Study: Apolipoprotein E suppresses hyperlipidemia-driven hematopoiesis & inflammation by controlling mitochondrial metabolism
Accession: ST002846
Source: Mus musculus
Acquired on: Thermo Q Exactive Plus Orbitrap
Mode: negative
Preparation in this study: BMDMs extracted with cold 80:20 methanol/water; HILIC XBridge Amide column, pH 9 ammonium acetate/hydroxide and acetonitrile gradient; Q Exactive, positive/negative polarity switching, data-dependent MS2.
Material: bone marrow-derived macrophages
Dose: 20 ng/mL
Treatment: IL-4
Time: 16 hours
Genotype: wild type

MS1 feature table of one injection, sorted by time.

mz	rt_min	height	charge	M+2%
231.1605	3.81	1.3e6	-	-
245.1033	3.81	1.2e6	-	-
307.1128	3.81	1.2e6	-	-
227.0930	3.81	1.2e6	-	-
389.2191	3.81	1.2e6	-	-
217.1448	3.81	1.1e6	-	-
213.0772	3.81	1.1e6	-	-
241.1086	3.81	1.1e6	-	-
259.1918	3.81	1.1e6	-	-
375.2035	3.81	1.1e6	1	-
271.1918	3.81	1.1e6	-	-
259.1191	3.81	1.0e6	-	-
217.1084	3.81	9.6e5	-	-
211.0981	3.81	9.4e5	-	-
203.1293	3.81	9.3e5	-	-
179.0717	3.81	8.9e5	-	-
261.1347	3.81	8.8e5	-	-
197.0823	3.81	8.6e5	-	-
305.1611	3.81	8.5e5	-	-
365.1186	3.81	8.3e5	-	-
273.2074	3.81	8.2e5	-	-
197.1187	3.81	8.0e5	-	-
225.1136	3.81	7.5e5	-	-
433.2454	3.81	7.2e5	-	-
323.1543	3.81	6.7e5	-	-
810.5350	3.81	6.4e5	-	-
182.0463	3.81	6.1e5	-	-
343.0897	3.81	6.1e5	-	-
156.9966	3.81	6.0e5	-	-
143.0716	3.81	5.8e5	-	-
582.3799	3.81	5.7e5	-	-
317.1976	3.81	5.6e5	-	-
309.1380	3.81	5.5e5	-	-
315.1818	3.81	5.5e5	-	-
231.0877	3.81	5.3e5	-	-
207.0706	3.81	5.2e5	-	-
317.1614	3.81	5.2e5	-	-
175.0979	3.81	4.9e5	-	-
155.1081	3.81	4.7e5	-	-
203.0929	3.81	4.7e5	-	-
303.1819	3.81	4.6e5	-	-
125.0974	3.81	4.5e5	-	-
315.1261	3.81	4.4e5	-	-
261.1711	3.81	4.3e5	-	-
243.1799	3.81	4.0e5	-	-
295.1224	3.81	3.9e5	-	-
200.0932	3.81	3.8e5	-	-
315.1455	3.81	3.7e5	-	-
161.0822	3.81	3.7e5	-	-
359.2086	3.81	3.6e5	-	-
124.9916	3.81	3.5e5	-	-
113.0610	3.81	3.5e5	-	-
244.1637	3.81	3.4e5	-	-
247.1555	3.81	3.3e5	-	-
349.1337	3.81	3.3e5	-	-
183.1030	3.81	3.2e5	-	-
373.1879	3.81	3.2e5	-	-
179.0352	3.81	3.1e5	-	-
343.2135	3.81	3.1e5	-	-
405.2141	3.81	3.0e5	-	-
329.2342	3.81	2.9e5	-	-
347.1719	3.81	2.8e5	-	-
349.1880	3.81	2.8e5	-	-
229.0721	3.81	2.8e5	-	-
391.2350	3.81	2.7e5	-	-
165.0230	3.81	2.7e5	-	-
287.1141	3.81	2.7e5	-	-
301.1299	3.81	2.7e5	-	-
329.1982	3.81	2.6e5	-	-
237.0766	3.81	2.6e5	-	-
371.2086	3.81	2.4e5	-	-
291.1453	3.81	2.4e5	-	-
303.2182	3.81	2.3e5	-	-
319.1771	3.81	2.3e5	-	-
277.1298	3.81	2.3e5	-	-
357.2295	3.81	2.3e5	-	-
167.1081	3.81	2.2e5	-	-
387.2398	3.81	2.2e5	-	-
289.2025	3.81	2.2e5	-	-
241.0728	3.81	2.1e5	-	-
275.1867	3.81	2.1e5	-	-
838.5683	3.81	2.0e5	-	-
401.2191	3.81	1.9e5	-	-
191.0717	3.81	1.9e5	-	-
233.1397	3.81	1.8e5	-	-
403.1988	3.81	1.8e5	-	-
389.1829	3.81	1.7e5	-	-
345.1568	3.81	1.6e5	-	-
223.1344	3.81	1.6e5	-	-
219.1242	3.81	1.5e5	-	-
155.0353	3.83	7.2e5	-	-
377.2192	3.83	4.0e5	-	-
217.0721	3.83	3.3e5	-	-
203.0565	3.83	2.7e5	-	-
103.0401	3.83	2.2e5	-	-
225.0901	3.83	2.1e5	-	-
435.2615	3.83	2.1e5	-	-
219.0877	3.83	1.5e5	-	-
357.1565	3.86	9.2e5	-	-
126.9361	3.86	7.9e5	-	-
128.9332	3.86	5.2e5	-	-
84.9516	3.86	5.0e5	-	-
393.2144	3.86	3.7e5	-	-
335.1720	3.86	3.1e5	-	-
130.9575	3.86	3.0e5	-	-
451.2560	3.86	2.4e5	-	-
179.0385	3.89	1.2e6	-	-
167.9321	3.89	5.9e5	-	-
189.0772	3.89	2.7e5	-	-
223.0204	3.89	1.8e5	-	-
135.9713	3.89	1.4e5	-	-
141.0114	3.89	1.1e5	-	-
143.0354	3.89	8.0e4	-	-
134.8654	3.92	5.4e5	-	-
119.9472	3.92	3.5e5	-	-
132.9467	3.92	2.5e5	-	-
234.9762	3.92	2.4e5	-	-
327.0871	3.92	1.8e5	-	-
118.9697	3.92	1.3e5	-	-
332.1356	3.92	1.3e5	-	-
306.1200	3.92	1.3e5	-	-
268.0498	3.92	9.9e4	-	-
192.9590	3.92	7.2e4	-	-
182.9305	3.95	5.5e5	-	-
216.8808	3.95	5.1e5	-	-
156.0017	3.95	4.0e5	-	-
184.9278	3.95	2.8e5	-	-
83.0255	3.95	2.3e5	-	-
160.9118	3.95	1.7e5	-	-
116.0256	3.95	1.7e5	-	-
143.0215	3.95	1.5e5	-	-
316.1409	3.95	1.3e5	-	-
167.8780	3.95	9.4e4	-	-
318.1202	3.95	8.6e4	-	-
223.7984	3.98	3.7e5	-	-
135.9203	3.98	1.3e5	-	-
98.0248	3.98	1.1e5	-	-
131.0909	4.00	2.8e5	-	-
356.1043	4.00	2.4e5	-	-
158.9120	4.00	2.2e5	-	-
225.7961	4.00	2.1e5	-	-
219.8752	4.00	1.7e5	-	-
142.0876	4.00	1.4e5	-	-
169.0986	4.00	1.2e5	-	-
180.0420	4.00	1.1e5	-	-
217.8786	4.03	5.0e5	-	-
221.8010	4.03	2.5e5	-	-
209.9748	4.03	1.1e5	-	-
180.0380	4.03	1.0e5	-	-
112.0406	4.03	9.5e4	-	-
236.9714	4.03	7.8e4	-	-
200.0234	4.03	7.4e4	-	-
135.0202	4.06	1.5e5	-	-
82.0302	4.06	1.4e5	-	-
180.0881	4.06	8.8e4	-	-
156.9126	4.09	4.7e5	-	-
210.0300	4.09	4.5e5	-	-
219.9776	4.09	3.9e5	-	-
62.0011	4.09	3.1e5	-	-
433.8477	4.09	2.8e5	-	-
449.8215	4.09	2.5e5	-	-
115.9207	4.09	2.2e5	-	-
68.0143	4.09	1.9e5	-	-
106.0411	4.09	1.7e5	-	-
147.9628	4.09	1.5e5	-	-
164.0721	4.09	1.3e5	-	-
221.8747	4.09	1.2e5	-	-
102.0197	4.09	1.2e5	-	-
61.0205	4.09	8.0e4	-	-
66.0179	4.09	7.9e4	-	-
225.9270	4.12	1.3e6	-	-
213.9512	4.12	7.2e5	-	-
210.0619	4.12	6.7e5	-	-
209.9146	4.12	3.5e5	-	-
348.8698	4.12	3.0e5	-	-
222.9524	4.12	1.9e5	-	-
60.9762	4.12	1.8e5	-	-
396.0882	4.12	1.8e5	-	-
209.3254	4.12	1.4e5	-	-
95.0252	4.12	1.3e5	-	-
160.9080	4.12	1.0e5	-	-
209.6351	4.14	5.7e5	-	-
247.8994	4.14	5.5e5	-	-
243.9097	4.14	4.2e5	-	-
212.9439	4.14	3.8e5	-	-
241.8994	4.14	2.8e5	-	-
244.2964	4.14	2.7e5	-	-
248.9736	4.14	1.8e5	-	-
243.7958	4.14	1.6e5	-	-
208.5404	4.14	1.6e5	-	-
211.3721	4.14	1.6e5	-	-
171.0991	4.14	1.3e5	-	-
235.9740	4.14	1.3e5	-	-
210.5758	4.14	1.2e5	-	-
211.6251	4.14	1.1e5	-	-
211.8634	4.14	1.1e5	-	-
359.0788	4.14	9.9e4	-	-
197.0933	4.14	9.8e4	-	-
156.0670	4.14	8.4e4	-	-
159.9657	4.17	7.2e5	-	-
209.9354	4.17	7.1e5	-	-
125.9002	4.17	6.5e5	-	-
61.9750	4.17	5.3e5	-	-
209.9658	4.17	4.3e5	-	-
61.9828	4.17	3.3e5	-	-
214.8332	4.17	3.0e5	-	-
243.7566	4.17	1.7e5	-	-
222.8742	4.17	1.2e5	-	-
224.8717	4.17	1.2e5	-	-
147.9468	4.17	9.7e4	-	-
61.4751	4.17	7.0e4	-	-
143.9917	4.20	1.2e6	-	-
209.8360	4.20	7.0e5	-	-
209.9833	4.20	3.7e5	-	-
159.8871	4.20	2.0e5	-	-
130.9924	4.20	1.8e5	-	-
117.0753	4.20	1.5e5	-	-
164.9642	4.20	1.4e5	-	-
211.8316	4.20	1.2e5	-	-
251.8903	4.20	1.2e5	-	-
156.1286	4.20	8.7e4	-	-
61.9699	4.23	7.2e5	-	-
62.0013	4.23	7.0e5	-	-
61.9934	4.23	4.1e5	-	-
163.9557	4.23	3.2e5	-	-
209.9686	4.23	2.5e5	-	-
61.9822	4.23	1.7e5	-	-
61.8879	4.23	1.3e5	-	-
244.0016	4.23	1.3e5	-	-
161.9638	4.23	8.6e4	-	-
242.9205	4.25	6.5e5	-	-
210.0317	4.25	5.0e5	-	-
124.0406	4.25	1.8e5	-	-
534.7984	4.25	1.8e5	-	-
61.8874	4.25	9.4e4	-	-
199.9021	4.28	8.7e5	-	-
206.9750	4.28	4.0e5	-	-
250.8922	4.28	3.5e5	-	-
297.2794	4.28	1.4e5	-	-
186.9062	4.28	1.4e5	-	-
125.0974	4.28	8.4e4	-	-
61.9778	4.28	7.7e4	-	-
62.0016	4.31	6.3e5	-	-
61.9909	4.31	5.6e5	-	-
198.9143	4.31	4.1e5	-	-
209.8696	4.31	3.6e5	-	-
209.8329	4.31	3.1e5	-	-
364.8437	4.31	2.4e5	-	-
163.9181	4.31	1.4e5	-	-
216.8305	4.31	1.3e5	-	-
209.3200	4.31	8.1e4	-	-
167.8778	4.31	6.6e4	-	-
152.9194	4.31	6.3e4	-	-
201.0773	4.34	1.3e6	1	-
210.2660	4.34	1.1e6	-	-
209.6310	4.34	8.6e5	-	-
250.0572	4.34	3.1e5	-	-
164.9382	4.34	3.0e5	-	-
332.8957	4.34	2.8e5	-	-
231.9438	4.34	2.7e5	-	-
204.0003	4.34	2.4e5	-	-
150.9212	4.34	2.2e5	-	-
243.5013	4.34	2.0e5	-	-
158.9103	4.34	2.0e5	-	-
263.8918	4.34	1.9e5	-	-
550.7723	4.34	1.6e5	-	-
212.0620	4.34	8.7e4	-	-
211.0655	4.34	7.7e4	-	-
62.0009	4.37	4.0e5	-	-
207.0665	4.37	3.3e5	-	-
152.9115	4.37	2.7e5	-	-
200.9100	4.37	2.5e5	-	-
212.8350	4.37	2.5e5	-	-
148.9704	4.37	2.5e5	-	-
417.8736	4.37	1.5e5	-	-
120.0317	4.37	1.0e5	-	-
157.0062	4.37	1.0e5	-	-
179.0350	4.37	8.8e4	-	-
114.9364	4.39	4.8e5	-	-
62.0890	4.39	1.4e5	-	-
160.9080	4.39	9.3e4	-	-
156.0669	4.39	9.3e4	-	-
142.0413	4.39	9.0e4	-	-
237.9506	4.39	8.6e4	-	-
210.0339	4.42	2.1e5	-	-
147.9633	4.42	1.3e5	-	-
518.8248	4.42	1.2e5	-	-
116.9208	4.42	1.0e5	-	-
62.0394	4.45	8.0e5	-	-
210.0286	4.45	1.9e5	-	-
209.9861	4.45	1.6e5	-	-
62.0886	4.45	1.5e5	-	-
146.9723	4.45	1.2e5	-	-
180.0881	4.45	9.8e4	-	-
241.2176	4.45	9.3e4	-	-
135.9210	4.45	7.7e4	-	-
162.9141	4.48	9.6e5	-	-
62.9853	4.48	6.9e5	-	-
61.9826	4.48	4.0e5	-	-
275.1141	4.48	6.4e4	-	-
203.8697	4.48	6.0e4	-	-
225.1136	4.48	5.9e4	-	-
125.9002	4.51	5.0e5	1	-
253.8890	4.51	1.2e5	-	-
273.0985	4.51	9.2e4	-	-
225.9996	4.53	7.3e5	-	-
61.9703	4.53	6.9e5	-	-
62.0016	4.53	6.0e5	-	-
181.0146	4.53	4.6e5	-	-
114.0198	4.53	1.4e5	-	-
130.0956	4.53	8.2e4	-	-
210.0651	4.56	2.8e5	-	-
138.0199	4.56	1.1e5	-	-
137.0359	4.56	7.6e4	-	-
283.1192	4.56	6.8e4	-	-
115.9209	4.59	5.5e5	-	-
304.0792	4.59	2.7e5	-	-
106.9185	4.59	1.5e5	-	-
144.0306	4.59	9.5e4	-	-
61.7618	4.62	2.1e5	-	-
62.2156	4.62	2.0e5	-	-
222.9525	4.62	1.0e5	-	-
139.0515	4.62	7.5e4	-	-
61.9698	4.65	7.0e5	-	-
62.0065	4.65	4.3e5	-	-
209.8339	4.65	2.8e5	-	-
175.0615	4.65	2.5e5	-	-
62.2160	4.65	2.1e5	-	-
211.3717	4.65	1.4e5	-	-
224.8715	4.65	9.4e4	-	-
243.7564	4.65	9.3e4	-	-
304.1043	4.65	7.5e4	-	-
219.0068	4.68	1.5e5	-	-
146.9601	4.68	1.1e5	-	-
465.7954	4.68	1.1e5	-	-
61.9945	4.71	1.4e5	-	-
118.0413	4.71	9.5e4	-	-
208.0326	4.71	8.2e4	-	-
244.0454	4.71	7.3e4	-	-
292.1489	4.71	7.2e4	-	-
144.1114	4.71	6.1e4	-	-
159.9194	4.73	4.4e5	-	-
61.9939	4.73	2.8e5	-	-
61.9827	4.73	2.6e5	-	-
165.0196	4.73	1.9e5	-	-
209.8693	4.73	1.5e5	-	-
112.9226	4.73	1.4e5	-	-
327.0874	4.73	6.2e4	-	-
163.9122	4.76	2.4e5	-	-
331.1768	4.76	1.1e5	-	-
125.0358	4.76	7.8e4	-	-
116.9210	4.76	6.7e4	-	-
243.7533	4.76	6.5e4	-	-
292.1039	4.76	6.0e4	-	-
125.9003	4.79	5.0e5	-	-
114.9364	4.79	3.9e5	-	-
91.0303	4.79	3.1e5	-	-
247.9179	4.79	1.8e5	-	-
209.6356	4.79	1.5e5	-	-
61.7626	4.79	1.4e5	-	-
129.0389	4.79	1.1e5	-	-
171.8856	4.79	9.0e4	-	-
208.5464	4.79	8.3e4	-	-
211.3667	4.79	8.2e4	-	-
135.0581	4.79	7.6e4	-	-
332.1357	4.79	7.6e4	-	-
221.0670	4.79	7.3e4	-	-
126.0199	4.79	6.9e4	-	-
61.9902	4.82	5.3e5	-	-
61.9910	4.82	2.4e5	-	-
251.0525	4.82	2.0e5	-	-
62.2153	4.82	1.3e5	-	-
298.0605	4.82	9.0e4	-	-
619.7792	4.82	7.8e4	-	-
120.0569	4.82	7.5e4	-	-
119.1704	4.82	7.0e4	-	-
79.0305	4.82	6.1e4	-	-
300.0762	4.82	5.9e4	-	-
95.0252	4.85	8.7e4	-	-
61.0204	4.85	7.8e4	-	-
285.1347	4.85	6.9e4	-	-
354.0530	4.88	2.0e5	-	-
134.8998	4.88	1.2e5	-	-
134.8893	4.88	1.2e5	-	-
96.0093	4.88	6.6e4	-	-
227.7939	4.88	6.2e4	-	-
226.0109	4.90	4.4e5	-	-
217.8785	4.90	3.8e5	-	-
219.8754	4.90	1.3e5	-	-
136.8988	4.90	1.3e5	-	-
197.0934	4.90	1.1e5	-	-
304.0266	4.93	7.9e5	1	36
138.8903	4.93	1.6e5	-	-
116.0799	4.93	1.0e5	-	-
155.0353	4.93	8.6e4	-	-
134.8357	4.93	7.1e4	-	-
132.9004	4.96	1.0e6	-	-
216.8807	4.96	1.3e5	-	-
190.8596	4.96	1.1e5	-	-
155.8660	4.96	8.5e4	-	-
